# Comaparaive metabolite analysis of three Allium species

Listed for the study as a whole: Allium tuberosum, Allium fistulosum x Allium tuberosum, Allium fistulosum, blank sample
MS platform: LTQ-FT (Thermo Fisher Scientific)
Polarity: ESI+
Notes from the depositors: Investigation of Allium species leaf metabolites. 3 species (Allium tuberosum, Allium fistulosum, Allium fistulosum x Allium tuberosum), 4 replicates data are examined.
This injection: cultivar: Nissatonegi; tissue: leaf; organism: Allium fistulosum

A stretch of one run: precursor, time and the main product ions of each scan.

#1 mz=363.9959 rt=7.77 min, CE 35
mass          Rel. Int. (%)
345.8559      100
320.0508      44
317.8381      38
305.1814      21
304.0062      46
301.9822      16
301.3644      18
283.0474      15
273.8642      48
263.2911      18

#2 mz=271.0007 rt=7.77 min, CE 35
mass          Rel. Int. (%)
253.2792      100
230.0654      88
227.1206      26
224.9995      30
215.2578      17
211.0844      19
199.0371      17
186.1420      17
173.1608      18
109.0267      20

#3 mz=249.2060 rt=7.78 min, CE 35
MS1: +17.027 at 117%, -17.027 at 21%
mass          Rel. Int. (%)
230.9228      9
205.0122      6
202.9989      3
187.0461      3
175.0209      8
173.0004      100
132.9468      2
117.0810      17
100.9697      6

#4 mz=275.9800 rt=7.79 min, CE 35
mass          Rel. Int. (%)
257.9286      44
257.2807      24
252.8671      26
234.9525      20
231.8886      21
229.9002      100
214.0888      25
204.0526      30
202.9493      29
185.9854      37

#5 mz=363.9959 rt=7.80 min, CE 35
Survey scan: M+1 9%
mass          Rel. Int. (%)
357.1667      33
347.0702      32
346.0796      52
320.1104      32
318.7635      49
316.0125      48
303.7798      43
277.1642      35
274.2064      100
256.8244      37

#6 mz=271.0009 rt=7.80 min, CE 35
mass          Rel. Int. (%)
255.0676      17
253.1789      100
247.7735      10
235.2953      14
230.0442      60
229.2574      42
224.8856      23
211.0612      14
197.1469      12
147.1156      23

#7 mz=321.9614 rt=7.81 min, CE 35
mass          Rel. Int. (%)
304.0043      3
277.9634      100
260.0194      3

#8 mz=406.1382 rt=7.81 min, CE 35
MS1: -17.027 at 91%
mass          Rel. Int. (%)
388.0101      88
360.6608      45
332.3841      28
316.0243      100
314.1522      54
308.3741      30
294.1091      28
290.0566      59
272.1738      77
271.0521      26

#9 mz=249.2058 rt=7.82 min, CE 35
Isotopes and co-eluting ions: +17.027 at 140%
mass          Rel. Int. (%)
230.9014      11
205.0130      5
202.9880      4
175.0257      8
172.9877      100
117.0715      10
115.1079      29
101.0738      6

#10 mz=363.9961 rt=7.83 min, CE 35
mass          Rel. Int. (%)
348.4222      42
346.8055      85
345.7610      100
331.8087      43
328.0366      50
320.1712      46
317.9780      48
303.9574      33
289.9303      36
274.0171      72

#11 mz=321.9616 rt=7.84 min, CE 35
mass          Rel. Int. (%)
277.9757      100
260.0078      2

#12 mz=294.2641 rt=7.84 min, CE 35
mass          Rel. Int. (%)
276.8930      4
275.9838      8
263.8828      21
249.9482      34
248.9790      100
232.9843      5
231.9629      8
205.2361      3
204.0022      4

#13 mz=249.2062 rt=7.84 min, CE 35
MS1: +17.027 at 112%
mass          Rel. Int. (%)
230.9119      9
204.9620      6
203.0824      3
174.9901      6
173.0152      100
132.9309      3
117.0849      12
115.0283      33

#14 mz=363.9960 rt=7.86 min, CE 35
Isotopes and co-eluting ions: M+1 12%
mass          Rel. Int. (%)
345.8652      95
343.3361      14
328.2602      14
320.0752      69
319.1920      27
317.7486      66
304.7917      20
302.0479      20
274.0985      100
229.1246      14

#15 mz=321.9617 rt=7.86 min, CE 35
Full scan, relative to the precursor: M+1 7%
mass          Rel. Int. (%)
277.9816      100

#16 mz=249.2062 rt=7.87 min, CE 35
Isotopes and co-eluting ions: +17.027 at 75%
mass          Rel. Int. (%)
231.0173      12
221.0492      3
205.0271      7
203.0482      4
187.0737      2
175.0260      7
173.1281      100
117.0535      12
114.9854      33
101.0664      7

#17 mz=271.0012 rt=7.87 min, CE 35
mass          Rel. Int. (%)
254.9455      12
253.1378      100
252.1230      15
242.9741      20
230.1187      52
229.2132      46
227.1349      13
226.2544      14
225.0872      23
172.9240      10

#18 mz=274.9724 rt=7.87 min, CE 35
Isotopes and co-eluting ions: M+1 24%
mass          Rel. Int. (%)
257.7713      60
248.0768      14
234.9474      14
231.9401      15
229.9892      100
213.9390      20
203.8990      46
202.9203      9
185.9883      35
147.0949      15

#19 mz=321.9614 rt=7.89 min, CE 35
mass          Rel. Int. (%)
277.9786      100

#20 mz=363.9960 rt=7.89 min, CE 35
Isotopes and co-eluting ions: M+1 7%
mass          Rel. Int. (%)
345.8298      100
333.7202      51
322.8571      26
320.0975      83
319.2104      48
317.8457      56
302.1315      43
277.7371      24
273.9340      95
230.0245      30

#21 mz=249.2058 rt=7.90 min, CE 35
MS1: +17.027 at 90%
mass          Rel. Int. (%)
231.1109      12
221.1577      3
205.0719      9
203.0491      5
186.9221      3
175.0166      9
172.9791      100
117.1149      14
115.1304      27
101.0945      9

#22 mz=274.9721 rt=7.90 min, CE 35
mass          Rel. Int. (%)
258.1501      50
248.1885      18
234.9595      14
231.9810      20
229.9679      100
213.9651      19
203.9589      28
202.9710      22
186.1061      26
147.1943      13

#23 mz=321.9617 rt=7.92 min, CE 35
mass          Rel. Int. (%)
277.9554      100

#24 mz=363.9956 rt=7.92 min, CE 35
mass          Rel. Int. (%)
347.9908      27
345.8286      66
342.8369      24
320.0420      50
319.1335      37
317.9886      53
308.3513      24
277.1400      27
274.0266      100
233.1072      25

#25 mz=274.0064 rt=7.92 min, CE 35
mass          Rel. Int. (%)
258.0285      43
257.2957      16
247.9422      11
234.7611      17
231.9535      18
229.9894      100
214.0761      19
204.0111      21
203.2426      18
185.9636      24

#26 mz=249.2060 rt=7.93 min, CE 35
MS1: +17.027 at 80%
mass          Rel. Int. (%)
231.0483      13
223.0518      2
205.0503      6
202.9700      4
175.1051      6
173.0147      100
117.0067      14
114.9766      35
101.0194      7

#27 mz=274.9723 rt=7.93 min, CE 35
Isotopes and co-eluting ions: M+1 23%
mass          Rel. Int. (%)
257.1205      100
256.2367      40
251.7985      35
246.9818      32
233.9397      40
231.0108      28
229.0547      78
202.8979      21
190.0725      73
188.0714      60

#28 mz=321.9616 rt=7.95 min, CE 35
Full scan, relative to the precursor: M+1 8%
mass          Rel. Int. (%)
277.9543      100

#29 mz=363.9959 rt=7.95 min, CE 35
mass          Rel. Int. (%)
355.4043      17
346.2185      24
322.8952      20
320.0771      100
317.2635      33
303.7950      22
274.0622      40
273.1618      20
255.9240      21
228.0575      21

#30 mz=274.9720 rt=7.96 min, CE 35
mass          Rel. Int. (%)
257.9789      43
257.2252      30
248.1637      14
235.0160      37
231.9363      16
229.9547      100
213.9526      15
204.0513      39
203.0937      12
186.0592      30

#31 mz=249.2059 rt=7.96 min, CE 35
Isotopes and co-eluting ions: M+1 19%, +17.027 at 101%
mass          Rel. Int. (%)
231.0410      12
204.9862      5
202.9304      4
193.0594      2
187.0574      2
175.0509      7
172.9980      100
117.0346      13
115.0069      32
101.0643      6

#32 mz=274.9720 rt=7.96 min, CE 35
mass          Rel. Int. (%)
257.1193      76
252.0818      26
246.2504      23
234.0008      100
233.1346      28
230.9829      23
229.0862      41
189.9904      68
188.0989      33
185.0968      42

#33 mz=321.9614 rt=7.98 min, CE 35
mass          Rel. Int. (%)
277.9203      100

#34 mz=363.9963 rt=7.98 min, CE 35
mass          Rel. Int. (%)
347.1848      23
346.0236      45
333.9852      22
323.1122      29
319.9702      100
319.1245      26
317.9537      19
299.7828      16
273.9960      95
162.0634      17

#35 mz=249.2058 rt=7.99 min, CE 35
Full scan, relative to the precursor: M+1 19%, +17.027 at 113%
mass          Rel. Int. (%)
231.1256      8
205.0800      3
202.9186      2
175.0324      7
173.1192      100
117.0838      11
115.1046      32
101.0390      5

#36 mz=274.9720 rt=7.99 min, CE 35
mass          Rel. Int. (%)
258.0004      45
257.1901      24
247.9451      14
235.0144      15
234.0011      14
232.0039      28
229.9254      100
203.9907      41
203.1568      13
186.0210      36

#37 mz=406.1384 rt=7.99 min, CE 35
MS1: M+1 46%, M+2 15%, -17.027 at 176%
mass          Rel. Int. (%)
396.8669      49
388.1131      46
367.7312      32
365.0835      42
360.0169      100
315.9337      58
307.0231      36
289.7482      32
276.0493      29
272.1511      62

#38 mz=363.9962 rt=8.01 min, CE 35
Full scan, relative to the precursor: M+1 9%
mass          Rel. Int. (%)
345.9214      59
331.7923      30
320.8431      24
319.9250      100
319.0147      21
315.3849      20
304.0074      34
301.9387      22
274.0576      58
230.0292      20

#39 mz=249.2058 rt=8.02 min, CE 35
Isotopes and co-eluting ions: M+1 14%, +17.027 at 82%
mass          Rel. Int. (%)
231.0331      21
221.0164      6
208.0976      3
205.1015      14
203.0482      6
193.1909      4
175.0042      9
173.1982      100
115.0020      43
101.0419      7

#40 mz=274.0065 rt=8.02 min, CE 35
mass          Rel. Int. (%)
258.1175      56
257.2822      19
234.9046      25
231.9787      16
230.0004      100
214.0428      10
212.1828      10
204.0169      37
203.2275      10
185.9892      36

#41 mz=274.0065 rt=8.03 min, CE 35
mass          Rel. Int. (%)
256.0543      84
255.1681      100
245.9363      45
233.0211      41
230.0552      58
228.1181      35
199.2493      29
189.1115      35
184.2006      24
163.1774      29

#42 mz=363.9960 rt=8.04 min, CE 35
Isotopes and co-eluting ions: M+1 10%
mass          Rel. Int. (%)
346.1878      22
345.3674      26
336.0093      14
328.1795      15
327.0036      18
320.0640      46
304.0826      14
302.1460      29
291.2283      14
274.0099      100

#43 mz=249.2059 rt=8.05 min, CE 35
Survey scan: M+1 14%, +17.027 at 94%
mass          Rel. Int. (%)
230.9516      10
205.0627      4
203.0369      3
174.8721      9
173.1051      100
117.0139      12
115.0190      30
101.1055      5

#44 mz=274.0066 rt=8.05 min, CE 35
mass          Rel. Int. (%)
258.0531      58
257.1515      25
239.9528      10
234.9286      21
234.0359      10
231.7695      16
229.9259      100
214.1190      12
203.9171      35
186.1435      14

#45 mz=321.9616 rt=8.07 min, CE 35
mass          Rel. Int. (%)
277.9711      100

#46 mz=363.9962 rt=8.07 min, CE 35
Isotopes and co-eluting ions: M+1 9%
mass          Rel. Int. (%)
354.8571      34
346.0587      50
345.2151      20
319.8107      100
317.8553      45
304.1235      25
301.9346      20
301.1443      23
274.0344      56
257.9514      21

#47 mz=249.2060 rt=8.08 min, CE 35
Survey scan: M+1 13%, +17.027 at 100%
mass          Rel. Int. (%)
230.9881      15
221.0539      4
205.0334      7
203.1183      4
193.1572      2
186.9567      2
175.0550      6
173.0423      100
117.1254      10
100.9991      7

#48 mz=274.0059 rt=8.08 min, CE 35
mass          Rel. Int. (%)
257.9628      71
257.2363      36
248.1326      21
234.9862      25
232.0002      21
230.0720      100
213.9795      17
204.0694      37
203.0624      25
186.0858      45

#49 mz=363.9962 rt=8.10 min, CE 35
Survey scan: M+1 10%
mass          Rel. Int. (%)
349.0648      25
346.0145      90
345.2986      38
334.1137      27
319.8455      68
317.9997      35
316.1621      24
302.0716      25
273.9192      100
255.2047      25

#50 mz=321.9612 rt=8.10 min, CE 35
mass          Rel. Int. (%)
277.9888      100

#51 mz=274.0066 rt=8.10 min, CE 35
mass          Rel. Int. (%)
258.1166      49
247.8817      13
234.9095      13
233.9996      9
233.1441      9
230.0821      100
229.2657      18
214.1019      15
204.0837      29
185.9984      19

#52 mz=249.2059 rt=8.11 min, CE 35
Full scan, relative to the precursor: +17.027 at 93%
mass          Rel. Int. (%)
231.0255      8
205.1092      3
175.1115      6
173.0423      100
117.1368      12
114.9709      29
100.9927      7

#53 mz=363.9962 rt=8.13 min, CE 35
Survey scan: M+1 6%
mass          Rel. Int. (%)
347.8495      15
346.3164      41
320.1196      78
319.1138      37
317.9460      19
303.9560      35
301.8732      23
289.3596      17
273.8568      100
241.0249      15

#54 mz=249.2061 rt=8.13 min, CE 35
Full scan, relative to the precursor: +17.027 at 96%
mass          Rel. Int. (%)
231.0233      22
221.0904      6
205.0204      13
202.9192      7
186.9197      5
174.9841      9
173.1564      100
117.1291      15
115.1261      26
101.0573      7

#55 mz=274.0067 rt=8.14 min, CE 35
mass          Rel. Int. (%)
258.0635      43
257.2066      14
247.9666      14
234.8629      27
233.0862      10
231.8798      22
229.9713      100
214.0720      8
204.0018      34
185.9531      32

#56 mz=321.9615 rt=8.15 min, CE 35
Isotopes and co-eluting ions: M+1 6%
mass          Rel. Int. (%)
277.9579      100

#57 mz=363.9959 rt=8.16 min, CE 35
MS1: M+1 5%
mass          Rel. Int. (%)
354.6997      15
347.9345      15
346.0924      43
344.9844      14
319.9569      100
317.8655      42
303.9098      18
301.9353      15
274.0132      95
256.0670      19

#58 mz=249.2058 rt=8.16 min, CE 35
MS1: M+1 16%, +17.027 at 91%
mass          Rel. Int. (%)
231.0425      12
205.0969      4
203.0146      4
175.1423      9
173.2111      100
117.0970      15
115.0919      40
101.1102      5

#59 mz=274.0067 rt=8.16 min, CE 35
mass          Rel. Int. (%)
257.9222      45
257.2243      16
253.1012      17
248.0579      12
234.9824      14
232.0203      18
229.9638      100
214.0049      11
203.9722      15
186.2149      20

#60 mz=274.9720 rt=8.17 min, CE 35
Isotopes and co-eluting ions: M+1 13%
mass          Rel. Int. (%)
257.1739      100
256.2766      44
252.0463      27
247.0039      56
234.0806      54
233.2212      27
230.9143      38
228.9471      93
203.0065      34
187.9799      29
